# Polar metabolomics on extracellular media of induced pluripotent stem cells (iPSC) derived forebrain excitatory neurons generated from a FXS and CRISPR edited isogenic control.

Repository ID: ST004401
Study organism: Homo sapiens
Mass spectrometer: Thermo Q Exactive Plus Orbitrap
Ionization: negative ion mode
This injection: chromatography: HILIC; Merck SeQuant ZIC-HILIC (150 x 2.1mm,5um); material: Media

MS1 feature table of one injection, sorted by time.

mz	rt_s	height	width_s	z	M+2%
146.046	397	7.5e4	7	-	-
137.054	397	7.4e4	6	-	-
174.030	397	7.1e4	10	-	-
123.067	397	6.5e4	11	-	-
239.069	397	6.3e4	4	-	-
266.116	397	6.3e4	20	-	-
265.148	397	6.0e4	34	1	-
95.060	397	5.8e4	9	-	-
241.121	397	5.5e4	4	-	-
135.038	397	5.4e4	9	-	-
137.071	397	5.4e4	7	-	-
160.070	397	5.3e4	32	-	-
199.081	397	5.3e4	9	-	-
280.096	397	5.1e4	4	-	-
297.153	397	4.9e4	49	-	-
231.100	397	4.5e4	19	-	-
234.099	397	4.5e4	15	-	-
100.932	397	4.2e4	9	-	-
285.111	397	4.1e4	11	-	-
254.116	397	4.0e4	7	-	-
314.083	397	4.0e4	9	-	-
283.096	397	3.9e4	4	-	-
188.082	397	3.7e4	11	-	-
345.060	397	3.6e4	9	-	-
296.127	397	3.6e4	21	-	-
256.084	397	3.6e4	17	-	-
271.132	397	3.3e4	4	-	-
235.121	398	2.5e5	37	-	-
130.092	398	9.3e4	6	-	-
132.867	398	8.9e4	17	-	-
126.055	398	7.8e4	26	-	-
312.086	398	7.5e4	13	-	-
234.036	398	4.4e4	10	-	-
190.001	398	4.4e4	9	-	-
346.058	398	4.2e4	11	-	-
406.903	398	3.6e4	19	-	-
234.872	398	3.6e4	9	-	-
253.145	398	3.6e4	7	-	-
121.087	400	2.0e5	16	-	-
194.043	400	1.3e5	16	-	-
192.066	400	7.4e4	24	-	-
130.929	400	6.1e4	17	-	-
338.084	400	4.2e4	13	-	-
250.085	400	4.2e4	6	-	-
71.012	400	3.8e4	11	-	-
449.179	400	3.5e4	10	-	-
253.117	400	4.6e4	7	-	-
553.226	400	3.9e4	11	1	-
514.208	400	3.6e4	16	1	-
116.063	401	1.5e5	10	-	-
178.061	401	1.4e5	47	-	-
239.105	401	1.3e5	14	-	-
115.014	401	7.9e4	7	-	-
143.035	401	6.8e4	10	-	-
246.100	401	5.1e4	20	-	-
258.099	401	4.5e4	23	-	-
137.103	401	4.3e4	7	-	-
236.125	401	4.1e4	24	-	-
93.045	401	3.7e4	10	-	-
277.106	401	3.3e4	7	-	-
260.129	401	3.2e4	10	-	-
246.990	403	7.0e4	16	-	-
182.963	403	7.0e4	13	-	-
162.055	403	5.9e4	10	-	-
245.992	403	3.8e4	14	-	-
103.998	404	8.6e4	16	-	-
148.043	404	8.5e4	23	-	-
166.017	404	7.6e4	7	-	-
79.956	404	7.3e4	27	-	-
120.995	404	6.4e4	39	-	-
308.126	404	6.2e4	20	-	-
74.992	404	4.8e4	6	-	-
260.013	404	4.4e4	9	-	-
133.991	404	4.1e4	11	-	-
249.055	404	4.0e4	4	-	-
288.109	404	3.7e4	16	-	-
221.060	404	3.6e4	4	-	-
328.102	404	8.4e4	17	-	-
251.101	404	4.9e4	7	-	-
116.031	405	1.3e5	13	-	-
217.072	405	9.2e4	52	-	-
226.109	405	8.9e4	17	-	-
160.896	405	8.8e4	69	-	-
244.119	405	8.1e4	18	-	-
170.118	405	7.1e4	13	-	-
158.060	405	7.1e4	33	-	-
344.043	405	5.8e4	11	-	-
96.044	405	4.6e4	7	-	-
103.039	405	4.2e4	7	-	-
220.101	405	3.9e4	10	-	-
254.105	405	3.9e4	70	1	-
353.145	405	3.3e4	13	-	-
170.996	407	2.7e5	79	-	-
168.033	407	2.7e5	14	-	-
154.097	407	1.6e5	4	-	-
123.901	407	8.5e4	18	-	-
362.086	407	6.6e4	18	-	-
116.034	407	4.6e4	11	-	-
294.135	407	4.2e4	11	-	-
169.097	408	3.0e5	50	-	-
114.049	408	2.4e5	7	-	-
132.029	408	1.8e5	14	-	-
165.091	408	1.0e5	80	-	-
165.018	408	9.5e4	20	-	-
221.154	408	8.7e4	40	-	-
154.086	408	8.4e4	56	-	-
242.041	408	7.0e4	9	-	-
175.024	408	5.8e4	10	-	-
390.065	408	5.8e4	9	-	-
297.244	408	4.1e4	14	-	-
354.032	408	3.7e4	7	-	-
114.093	410	1.8e5	10	-	-
95.979	410	1.7e5	94	-	-
337.162	410	5.8e4	4	-	-
223.039	410	5.5e4	14	-	-
260.063	410	5.4e4	7	-	-
342.109	410	4.3e4	11	-	-
405.105	410	4.0e4	10	1	-
339.094	410	3.9e4	9	-	-
235.134	410	3.8e4	7	-	-
285.077	410	3.3e4	6	-	-
369.110	410	3.3e4	10	-	-
278.074	410	3.3e4	9	-	-
267.066	410	1.9e5	34	-	-
220.101	410	4.8e4	6	-	-
152.001	411	3.2e5	33	-	-
202.048	411	2.9e5	11	-	-
114.043	411	2.4e5	8	-	-
114.062	411	2.3e5	4	-	-
383.123	411	2.2e5	7	1	-
239.140	411	1.7e5	93	-	-
493.216	411	1.4e5	7	1	-
147.044	411	8.3e4	16	-	-
391.155	411	8.0e4	10	1	7
211.097	411	5.8e4	10	-	-
116.111	411	5.5e4	13	-	-
269.099	411	5.1e4	9	-	-
317.112	411	4.1e4	11	-	-
353.132	411	3.8e4	10	-	-
468.129	411	3.5e4	4	-	-
233.104	411	3.4e4	6	-	-
265.044	411	3.3e4	10	-	-
441.137	411	6.1e4	11	1	-
311.169	413	1.3e5	47	-	-
203.013	413	1.3e5	13	-	-
140.071	413	1.3e5	46	-	-
113.035	413	1.0e5	27	-	-
180.077	413	1.0e5	30	-	-
117.019	413	9.4e4	6	-	-
139.006	413	9.0e4	30	-	-
172.046	413	8.0e4	20	-	-
140.985	413	7.7e4	34	-	-
212.057	413	7.2e4	7	-	-
558.216	413	5.6e4	30	-	-
269.249	413	4.8e4	6	-	-
252.089	413	3.8e4	18	-	-
322.094	413	3.4e4	13	-	-
510.180	413	3.2e4	7	-	-
508.163	413	4.7e4	10	-	-
622.212	413	4.5e4	10	1	-
105.018	414	2.9e5	13	-	-
216.084	414	1.8e5	6	-	-
119.072	414	1.6e5	14	-	-
138.030	414	1.6e5	20	-	-
139.050	414	1.3e5	54	-	-
110.043	414	1.2e5	61	-	-
158.071	414	1.1e5	7	-	-
140.045	414	9.8e4	7	-	-
203.057	414	8.4e4	7	-	-
259.095	414	7.2e4	4	-	-
236.105	414	6.4e4	16	-	-
164.065	414	6.4e4	14	-	-
162.055	414	5.7e4	6	-	-
221.104	414	4.9e4	7	-	-
285.039	414	4.0e4	11	-	-
228.100	414	3.9e4	4	-	-
256.120	414	3.8e4	4	-	-
248.115	414	3.6e4	4	-	-
312.122	414	3.4e4	4	-	-
291.201	414	3.4e4	4	-	-
240.143	414	3.3e4	6	-	-
76.003	415	9.7e4	16	-	-
138.022	415	7.1e4	8	-	-
167.107	415	6.8e4	16	-	-
294.111	415	5.7e4	7	-	-
262.085	415	4.7e4	4	-	-
268.095	415	4.6e4	7	-	-
270.111	415	4.2e4	7	-	-
260.115	415	4.1e4	4	-	-
312.172	415	4.0e4	8	-	-
265.121	415	3.9e4	6	-	-
272.116	415	3.9e4	4	-	-
319.143	415	3.5e4	4	-	-
292.132	415	3.2e4	4	-	-
316.141	415	3.2e4	4	-	-
658.245	416	7.6e4	11	1	-
114.060	417	3.1e5	14	-	-
186.086	417	2.6e5	16	-	-
279.095	417	1.9e5	18	-	-
145.061	417	1.1e5	21	-	-
120.995	417	7.7e4	7	-	-
87.054	417	6.3e4	7	-	-
666.276	417	4.7e4	21	-	-
114.041	418	2.3e5	7	-	-
94.003	418	1.7e5	26	-	-
163.039	418	1.7e5	14	-	-
215.056	418	5.9e4	36	-	-
190.062	418	5.8e4	37	-	-
236.094	418	4.7e4	4	-	-
231.100	418	4.5e4	4	-	-
229.109	418	3.4e4	4	-	-
279.112	418	3.2e4	4	-	-
489.126	420	2.8e5	21	-	-
427.187	420	1.6e5	22	1	-
103.998	420	8.0e4	24	-	-
97.162	420	7.6e4	17	-	-
163.112	420	6.3e4	94	-	-
245.992	420	3.4e4	4	-	-
87.054	421	8.9e4	9	-	-
143.070	421	5.2e4	42	-	-
135.038	421	4.6e4	6	-	-
81.985	421	4.0e4	7	-	-
221.068	421	3.2e4	4	-	-
694.277	421	3.1e5	16	1	8
316.024	422	2.1e5	20	1	-
216.065	422	2.0e5	11	-	-
127.050	422	1.5e5	26	-	-
199.072	422	1.2e5	26	-	-
688.259	422	8.8e4	17	-	-
672.282	422	8.7e4	17	-	-
157.086	422	6.5e4	13	-	-
933.364	422	6.1e4	11	-	-
115.061	422	6.0e4	7	-	-
115.003	422	4.4e4	23	-	-
253.121	422	3.8e4	23	-	-
276.100	422	3.6e4	4	-	-
476.180	423	1.0e5	20	-	-
239.087	423	6.3e4	4	-	-
490.129	423	5.8e4	23	-	-
216.085	424	2.8e5	14	-	-
491.121	424	1.1e5	20	1	-
114.016	424	1.0e5	7	-	-
176.082	424	7.7e4	29	-	-
162.030	424	6.6e4	34	-	-
147.044	424	5.1e4	7	-	-
187.073	424	5.1e4	29	-	-
119.043	424	3.8e4	20	-	-
77.968	424	3.7e4	6	-	-
168.077	424	3.4e4	6	-	-
471.163	424	3.5e4	18	-	-
215.995	425	1.6e5	6	-	-
216.128	425	1.4e5	7	-	-
117.019	425	1.2e5	9	-	-
159.030	425	1.0e5	32	-	-
203.057	425	7.4e4	27	-	-
154.086	425	6.3e4	13	-	-
117.045	425	6.3e4	19	-	-
118.003	425	5.2e4	7	-	-
131.043	425	4.3e4	7	-	-
343.979	425	3.7e4	10	-	-
673.284	426	3.8e4	16	-	-
114.062	427	5.7e4	6	-	-
131.083	427	5.1e4	6	-	-
211.097	427	3.9e4	6	-	-
98.035	428	6.7e4	13	-	-
195.067	428	4.1e4	17	-	-
151.039	428	4.1e4	27	-	-
94.037	428	4.1e4	24	-	-
129.018	428	4.0e4	11	-	-
120.065	428	3.3e4	7	-	-
271.131	428	3.3e4	4	-	-
272.057	430	8.7e4	15	1	-
559.226	430	7.3e4	11	1	-
260.063	432	1.1e5	9	-	-
222.077	432	1.0e5	11	1	-
114.060	432	8.6e4	7	-	-
132.019	432	8.2e4	26	-	-
477.170	432	7.3e4	14	1	-
278.074	432	6.5e4	10	1	-
115.014	432	5.5e4	19	-	-
256.079	432	4.9e4	14	-	-
278.061	432	4.5e4	10	-	-
167.107	432	3.7e4	12	-	-
168.077	432	3.5e4	22	-	-
185.154	432	3.3e4	10	-	-
181.061	432	3.2e4	16	-	-
298.130	433	5.7e4	11	1	-
135.044	434	1.7e5	39	-	-
241.217	434	4.7e4	98	-	-
222.098	434	4.4e4	9	-	-
130.929	434	4.0e4	30	-	-
94.971	434	3.8e4	7	-	-
340.113	434	3.7e4	9	-	-
114.059	435	6.0e4	14	-	-
177.041	435	4.6e4	27	-	-
197.057	435	4.4e4	26	-	-
71.012	435	4.1e4	19	-	-
126.019	435	3.7e4	9	-	-
158.060	435	3.7e4	6	-	-
147.044	435	3.5e4	7	-	-
374.118	436	4.5e4	9	-	-
182.963	437	6.6e4	32	-	-
100.984	437	6.3e4	32	-	-
130.091	437	5.3e4	7	-	-
153.030	437	5.0e4	22	-	-
300.056	437	3.8e4	9	-	-
150.055	437	3.6e4	13	-	-
123.901	437	3.4e4	9	-	-
154.946	438	9.3e4	10	-	-
130.050	438	4.7e4	22	-	-
90.932	438	4.2e4	13	-	-
122.966	438	3.9e4	12	-	-
114.052	438	3.9e4	10	-	-
78.966	438	3.8e4	7	-	-
134.060	438	3.4e4	9	-	-
240.871	438	3.3e4	19	-	-
172.957	440	2.0e5	12	-	-
117.020	440	1.1e5	12	-	-
116.927	440	9.2e4	16	-	-
162.959	440	8.2e4	12	-	-
74.992	440	7.8e4	24	-	-
172.051	440	5.4e4	29	-	-
154.086	440	5.2e4	23	-	-
219.088	440	4.9e4	22	-	-
228.932	440	4.8e4	9	-	-
220.007	440	4.6e4	5	-	-
108.032	440	4.1e4	22	-	-
141.066	440	4.0e4	24	-	-
123.030	440	4.0e4	12	-	-
168.049	440	4.0e4	16	-	-
187.081	440	4.0e4	12	-	-
116.067	440	3.9e4	6	-	-
112.050	440	3.7e4	7	-	-
189.089	440	3.2e4	7	-	-
164.038	441	1.2e5	12	-	-
211.073	441	1.1e5	43	-	-
156.942	441	7.1e4	12	-	-
95.060	441	3.8e4	7	-	-
146.965	441	3.7e4	9	-	-
92.032	441	3.7e4	13	-	-
194.905	441	3.7e4	12	-	-
206.046	441	3.5e4	10	-	-
174.030	442	3.8e4	7	-	-
90.970	444	2.2e5	83	-	-
117.020	444	1.3e5	6	-	-
76.003	444	9.1e4	24	-	-
274.058	444	5.2e4	13	-	-
119.946	444	5.1e4	9	-	-
142.916	444	4.5e4	6	-	-
257.819	444	4.0e4	6	-	-
255.822	444	3.8e4	6	-	-
203.093	445	1.0e5	39	-	-
147.030	445	7.9e4	29	-	-
167.057	445	6.1e4	26	-	-
132.039	445	5.2e4	22	-	-
260.980	445	5.1e4	11	-	-
130.081	445	4.8e4	12	-	-
144.019	445	4.0e4	14	-	-
224.013	445	3.5e4	7	-	-
143.035	447	8.2e4	20	-	-
217.072	447	6.2e4	22	-	-
172.070	447	6.1e4	22	-	-
137.046	447	5.7e4	13	-	-
258.982	447	5.5e4	10	-	-
158.054	447	5.5e4	22	-	-
212.057	447	5.2e4	22	-	-
147.055	447	4.8e4	34	-	-
146.046	447	4.8e4	6	-	-
117.045	447	4.7e4	10	-	-
160.070	447	4.1e4	13	-	-
235.074	447	3.7e4	4	-	-
140.918	447	3.7e4	10	-	-
189.041	447	3.7e4	6	-	-
280.096	447	3.3e4	4	-	-
136.891	448	1.7e5	30	-	-
169.833	448	1.1e5	16	-	-
209.787	448	7.3e4	10	-	-
201.801	448	4.2e4	9	-	-
84.019	448	3.9e4	10	-	-
254.882	449	5.5e4	9	-	-
252.884	449	5.1e4	9	-	-
167.020	450	1.8e5	16	-	-
211.784	450	4.5e4	6	-	-
293.176	451	3.3e5	13	1	-
212.883	451	1.0e5	14	-	-
329.172	451	5.3e4	12	-	-
329.153	451	5.3e4	10	-	-
156.865	451	4.1e4	13	-	-
116.075	451	4.0e4	7	-	-
122.071	453	1.3e5	17	-	-
260.998	453	1.0e5	7	-	-
239.105	453	1.0e5	6	-	-
255.100	453	9.0e4	10	-	-
330.166	453	8.8e4	10	-	-
417.180	453	7.1e4	16	-	-
329.923	453	7.0e4	11	-	-
331.919	453	6.7e4	12	-	-
227.105	453	5.3e4	7	-	-
171.831	453	4.9e4	17	-	-
275.936	453	4.7e4	9	-	-
